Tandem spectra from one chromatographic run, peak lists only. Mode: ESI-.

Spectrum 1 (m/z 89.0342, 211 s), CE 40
71.0138 = 9999
87.0088 = 8545

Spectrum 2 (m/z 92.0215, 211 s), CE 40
50.0031 = 298
59.9670 = 479
60.9665 = 474
65.0144 = 1888
74.9907 = 2441
75.9902 = 9999
75.9942 = 1671
76.9620 = 236
92.0210 = 1357

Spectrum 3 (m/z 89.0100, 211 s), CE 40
71.0138 = 9999
87.0087 = 7542

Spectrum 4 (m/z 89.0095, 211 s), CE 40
71.0138 = 9999
87.0088 = 6520

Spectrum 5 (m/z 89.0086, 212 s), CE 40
71.0139 = 9553
87.0089 = 9999

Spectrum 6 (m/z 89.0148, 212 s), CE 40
71.0139 = 9999
87.0088 = 8112

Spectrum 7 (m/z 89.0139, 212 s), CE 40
71.0138 = 9999
87.0087 = 8323

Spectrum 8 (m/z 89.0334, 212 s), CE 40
71.0139 = 9999
87.0088 = 9129

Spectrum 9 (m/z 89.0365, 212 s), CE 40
71.0138 = 9999
87.0087 = 7919

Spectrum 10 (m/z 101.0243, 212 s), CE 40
57.0343 = 9999
101.0242 = 6716

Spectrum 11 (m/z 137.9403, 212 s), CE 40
91.0184 = 217
108.0216 = 9999
111.9374 = 3615
137.9404 = 2014

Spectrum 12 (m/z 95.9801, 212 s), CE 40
77.9695 = 9999
78.9588 = 416
95.9802 = 3901

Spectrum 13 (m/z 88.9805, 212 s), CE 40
69.0130 = 2510
71.0137 = 9999
87.0085 = 4953

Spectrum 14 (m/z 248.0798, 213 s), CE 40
75.0060 = 311
79.9572 = 1144
176.9937 = 1027
184.0016 = 9999
191.0085 = 360
248.0800 = 8354

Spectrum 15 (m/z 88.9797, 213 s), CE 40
71.0137 = 9999
87.0087 = 9107

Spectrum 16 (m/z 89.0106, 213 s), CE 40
71.0138 = 9999
87.0087 = 7686

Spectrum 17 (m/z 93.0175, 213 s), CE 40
65.0394 = 2729
73.0114 = 2957
74.9908 = 9999
76.9876 = 5017

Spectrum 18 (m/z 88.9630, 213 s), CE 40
71.0138 = 9999
87.0088 = 7961

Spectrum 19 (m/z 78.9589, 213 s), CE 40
62.9339 = 84
78.9590 = 9999

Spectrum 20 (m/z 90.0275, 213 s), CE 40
87.0217 = 180
88.0121 = 273
90.0277 = 9999

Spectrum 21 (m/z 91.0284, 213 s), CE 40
59.9670 = 554
74.9907 = 9999
91.0284 = 4812

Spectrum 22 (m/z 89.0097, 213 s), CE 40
68.0397 = 2643
71.0137 = 9999
87.0085 = 6238

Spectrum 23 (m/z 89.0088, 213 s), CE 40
71.0139 = 9999
87.0087 = 7587

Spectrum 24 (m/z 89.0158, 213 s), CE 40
71.0138 = 9999
87.0088 = 6811

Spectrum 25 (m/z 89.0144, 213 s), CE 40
71.0138 = 9999
87.0087 = 7393

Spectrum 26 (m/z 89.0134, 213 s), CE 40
71.0138 = 9999
87.0088 = 8578

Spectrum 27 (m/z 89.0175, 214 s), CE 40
71.0137 = 9999
87.0087 = 8467

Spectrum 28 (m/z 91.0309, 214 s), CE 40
59.9671 = 513
74.9907 = 9999
91.0285 = 4834

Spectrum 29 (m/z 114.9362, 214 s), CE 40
71.0138 = 96
71.0502 = 401
97.0295 = 99
97.9313 = 1953
114.9344 = 9999

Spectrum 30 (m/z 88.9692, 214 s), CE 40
71.0138 = 9999
87.0087 = 8192

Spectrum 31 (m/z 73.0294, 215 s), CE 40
71.0134 = 62
73.0294 = 9999

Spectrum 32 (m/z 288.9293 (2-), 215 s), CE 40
98.9542 = 1195
99.9258 = 6874
100.9335 = 9999
115.0209 = 4128
115.9207 = 9149
116.9286 = 3952
126.9494 = 3581
129.0195 = 2145
198.9338 = 6811
216.9445 = 3210

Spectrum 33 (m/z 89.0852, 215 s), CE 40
71.0137 = 9999
87.0086 = 9267

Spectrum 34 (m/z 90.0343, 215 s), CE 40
60.0606 = 3430
72.0168 = 7405
88.0119 = 9999

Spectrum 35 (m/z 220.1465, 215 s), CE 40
55.0363 = 153
55.0388 = 104
123.9194 = 110
134.0683 = 113
148.0528 = 716
202.8510 = 235
205.1234 = 2824
220.1467 = 9999

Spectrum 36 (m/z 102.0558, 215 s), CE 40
73.0294 = 6059
102.0559 = 9999

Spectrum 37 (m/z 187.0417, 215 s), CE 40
71.0138 = 524
114.0243 = 9999
115.0207 = 2882
187.0418 = 4492

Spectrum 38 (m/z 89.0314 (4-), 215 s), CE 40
51.5320 = 2533
71.0137 = 9400
87.0088 = 6719
119.0240 = 2943
121.1398 = 3207
126.9392 = 3283
220.7051 = 3010
229.1670 = 9999
269.0956 = 3119
304.2873 = 3773

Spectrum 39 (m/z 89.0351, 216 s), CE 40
61.0703 = 4250
71.0138 = 9560
87.0088 = 9999

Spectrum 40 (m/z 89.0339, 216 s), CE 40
71.0136 = 9999
87.0084 = 8316

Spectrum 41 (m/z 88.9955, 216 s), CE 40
71.0138 = 9999
87.0088 = 6738

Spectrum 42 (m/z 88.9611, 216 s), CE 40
71.0138 = 9999
87.0087 = 7189

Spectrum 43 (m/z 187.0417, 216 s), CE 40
71.0137 = 261
115.0207 = 6171
187.0419 = 9999

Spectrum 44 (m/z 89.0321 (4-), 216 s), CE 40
53.7704 = 4687
71.0136 = 9999
78.3257 = 4314
87.0086 = 7227
109.1676 = 3997
113.6011 = 4448
166.0034 = 4023
179.0256 = 4001
219.2574 = 4336
235.5424 = 4813

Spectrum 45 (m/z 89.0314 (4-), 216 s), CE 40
60.4919 = 2435
66.8471 = 2514
71.0138 = 9999
87.0089 = 6013
121.4403 = 2382
152.9649 = 2636
203.5327 = 2609
292.0255 = 2544

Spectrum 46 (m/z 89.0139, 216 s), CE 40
64.9132 = 3025
71.0139 = 9999
87.0088 = 6821

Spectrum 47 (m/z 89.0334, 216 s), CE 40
71.0138 = 9999
78.0419 = 2811
87.0087 = 7347

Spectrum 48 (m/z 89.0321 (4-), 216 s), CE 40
71.0138 = 9999
87.0088 = 6986

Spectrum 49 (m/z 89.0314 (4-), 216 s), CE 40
71.0138 = 9999
87.0089 = 7089

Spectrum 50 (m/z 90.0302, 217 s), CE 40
71.0931 = 115
72.0171 = 377
88.0119 = 251
90.0277 = 9999

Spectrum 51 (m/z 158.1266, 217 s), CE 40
87.8946 = 195
97.0658 = 343
141.8902 = 498
158.1268 = 9999

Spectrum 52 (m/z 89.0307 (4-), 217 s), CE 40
53.8649 = 3267
62.5254 = 2886
71.0138 = 9999
87.0089 = 9489
293.6929 = 3983

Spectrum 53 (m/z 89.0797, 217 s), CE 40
71.0138 = 9999
76.0383 = 2338
87.0086 = 6319

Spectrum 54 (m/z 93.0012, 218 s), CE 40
65.0397 = 3191
73.0115 = 4837
74.9907 = 9999
76.9875 = 6568
93.0013 = 5785

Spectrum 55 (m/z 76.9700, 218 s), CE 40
59.9670 = 223
59.9850 = 202
76.9700 = 9999

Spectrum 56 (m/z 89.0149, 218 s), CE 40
60.0540 = 3154
68.9356 = 2778
71.0137 = 9999
87.0086 = 8394

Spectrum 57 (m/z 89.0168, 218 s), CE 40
54.0698 = 3632
71.0139 = 8672
87.0086 = 9999

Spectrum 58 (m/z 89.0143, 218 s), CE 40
71.0138 = 9999
87.0087 = 8385

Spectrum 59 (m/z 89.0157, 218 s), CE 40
71.0139 = 9999
87.0087 = 7312

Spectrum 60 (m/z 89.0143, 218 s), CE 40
71.0138 = 9999
87.0087 = 7474

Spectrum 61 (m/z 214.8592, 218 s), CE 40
114.9340 = 3405
116.9284 = 3791
126.9299 = 9999
142.9248 = 2154
153.1284 = 812
158.9194 = 854
171.0777 = 381
197.1181 = 648
197.8566 = 8803
214.8595 = 6620

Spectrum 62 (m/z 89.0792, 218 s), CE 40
71.0138 = 9999
87.0087 = 8106

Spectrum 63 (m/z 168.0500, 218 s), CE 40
68.9953 = 600
69.9985 = 178
79.9572 = 146
81.9531 = 6542
81.9613 = 1051
82.9606 = 389
88.0767 = 161
123.0082 = 316
153.0066 = 2446
168.0493 = 9999

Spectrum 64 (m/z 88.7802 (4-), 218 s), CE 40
71.0137 = 9999
76.2088 = 2479
87.0090 = 6197
101.1441 = 2555
107.8345 = 2422
230.4849 = 5619
304.2856 = 3183

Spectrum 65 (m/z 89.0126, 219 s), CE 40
71.0138 = 9999
76.3869 = 3576
87.0087 = 8317

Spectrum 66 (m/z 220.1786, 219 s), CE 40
55.0388 = 150
117.9279 = 167
148.0529 = 731
202.8501 = 275
205.1232 = 3512
220.1783 = 9999

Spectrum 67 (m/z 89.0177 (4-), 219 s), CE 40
58.8971 = 3829
71.0139 = 9999
87.0086 = 6840
101.1653 = 3470
140.3123 = 3656
229.3294 = 8354
229.3551 = 7899
269.1000 = 3761
272.9617 = 3372
304.2654 = 4768

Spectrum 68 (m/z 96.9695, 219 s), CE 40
76.9699 = 360
78.9588 = 9999
78.9667 = 4209
96.9694 = 1632

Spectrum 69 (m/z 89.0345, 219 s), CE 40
57.0242 = 3431
71.0138 = 9999
87.0090 = 5032

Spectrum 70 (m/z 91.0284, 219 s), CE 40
59.9671 = 495
74.9907 = 9999
91.0287 = 3403

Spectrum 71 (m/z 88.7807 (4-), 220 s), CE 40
58.5269 = 2424
63.0398 = 2743
63.8502 = 2408
71.0138 = 9999
72.8298 = 2788
87.0090 = 4881
112.1689 = 2481
307.7319 = 2844

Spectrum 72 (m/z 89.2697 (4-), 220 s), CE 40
71.0136 = 9770
87.0090 = 9999
100.3753 = 6534
103.7997 = 6910
141.6987 = 6136
155.1953 = 5960
329.7594 = 6995

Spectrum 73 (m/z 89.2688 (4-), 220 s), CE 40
69.9666 = 4117
71.0139 = 9999
74.4304 = 4605
78.6690 = 4294
285.9740 = 5675
302.9025 = 4410
316.2673 = 4958

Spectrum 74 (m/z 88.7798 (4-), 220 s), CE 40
71.0139 = 9999
87.0088 = 9342

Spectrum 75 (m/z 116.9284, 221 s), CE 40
100.9258 = 9999

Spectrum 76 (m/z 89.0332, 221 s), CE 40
71.0137 = 9999
87.0087 = 6937

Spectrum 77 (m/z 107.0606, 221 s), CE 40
65.0142 = 3289
79.0645 = 853
92.9249 = 898
97.9313 = 1854
99.9258 = 9999

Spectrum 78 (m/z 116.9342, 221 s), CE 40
99.9258 = 9999

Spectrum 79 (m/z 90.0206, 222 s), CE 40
72.0170 = 9467
76.6383 = 3617
88.0121 = 9999

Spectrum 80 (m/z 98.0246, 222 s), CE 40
52.9814 = 232
71.0213 = 279
98.0247 = 9999

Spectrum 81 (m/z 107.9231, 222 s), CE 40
65.0144 = 370
65.9983 = 262
80.8743 = 266
81.0469 = 272
99.9258 = 9999
100.9257 = 867

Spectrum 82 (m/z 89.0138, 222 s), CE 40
71.0138 = 9999
87.0089 = 4829

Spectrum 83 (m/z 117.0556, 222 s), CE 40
99.9258 = 9999
100.9257 = 463

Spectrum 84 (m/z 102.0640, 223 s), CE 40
50.9338 = 668
73.0295 = 9999
102.0639 = 7747

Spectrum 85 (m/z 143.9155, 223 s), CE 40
99.9257 = 9999
143.9158 = 758

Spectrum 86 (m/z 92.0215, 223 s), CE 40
56.9265 = 291
59.9671 = 437
60.9666 = 566
65.0143 = 1488
74.9907 = 2398
75.9619 = 335
75.9901 = 9999
75.9943 = 1943
76.9617 = 547
92.0213 = 1175

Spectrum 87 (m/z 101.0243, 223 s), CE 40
57.0343 = 9999

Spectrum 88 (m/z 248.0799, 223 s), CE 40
79.9573 = 1521
171.9819 = 533
176.9950 = 736
184.0017 = 9374
190.0426 = 539
191.0109 = 478
248.0800 = 9999

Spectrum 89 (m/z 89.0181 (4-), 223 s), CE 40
50.7157 = 3972
60.2210 = 4456
62.4479 = 4435
70.0193 = 4321
71.0138 = 6609
77.0464 = 4073
87.0089 = 9999
120.7376 = 3939
196.2787 = 4190
235.5489 = 4511

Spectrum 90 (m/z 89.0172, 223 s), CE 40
71.0136 = 9999
87.0087 = 8491

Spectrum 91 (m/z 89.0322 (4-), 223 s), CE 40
71.0138 = 9999
87.0087 = 6688

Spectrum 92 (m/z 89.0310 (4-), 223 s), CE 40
71.0139 = 9999
87.0087 = 9690

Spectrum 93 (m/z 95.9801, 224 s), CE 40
76.9700 = 209
77.9696 = 9999
78.9591 = 431
95.9802 = 3872

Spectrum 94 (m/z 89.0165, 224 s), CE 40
71.0138 = 9999
87.0087 = 8238

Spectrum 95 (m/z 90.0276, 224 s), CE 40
50.8540 = 170
68.7338 = 177
70.6593 = 197
70.6839 = 211
72.0172 = 332
73.4210 = 196
75.5585 = 183
90.0277 = 9999

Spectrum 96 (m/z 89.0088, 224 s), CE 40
71.0137 = 9999
87.0087 = 7361

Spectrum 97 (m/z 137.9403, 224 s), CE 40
91.0186 = 213
92.0265 = 208
108.0216 = 9999
111.9374 = 3959
137.9406 = 1840

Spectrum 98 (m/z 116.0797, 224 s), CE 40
99.9257 = 9999

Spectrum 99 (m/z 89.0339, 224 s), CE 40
71.0138 = 9999
87.0088 = 6649

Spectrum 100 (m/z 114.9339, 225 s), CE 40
71.0502 = 381
97.0291 = 113
97.9312 = 2162
114.9342 = 9999

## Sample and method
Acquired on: Thermo Q Exactive HF-X Orbitrap
Preparation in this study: Tissue (10 mg) extracted in 80% methanol with heavy-labelled internal standards; HILIC ZIC-pHILIC pH 9; Q Exactive HF-X, positive/negative polarity switching, full MS; pooled QC injected regularly.
Run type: pooled QC
Method: data-dependent MS/MS, negative mode
Sample: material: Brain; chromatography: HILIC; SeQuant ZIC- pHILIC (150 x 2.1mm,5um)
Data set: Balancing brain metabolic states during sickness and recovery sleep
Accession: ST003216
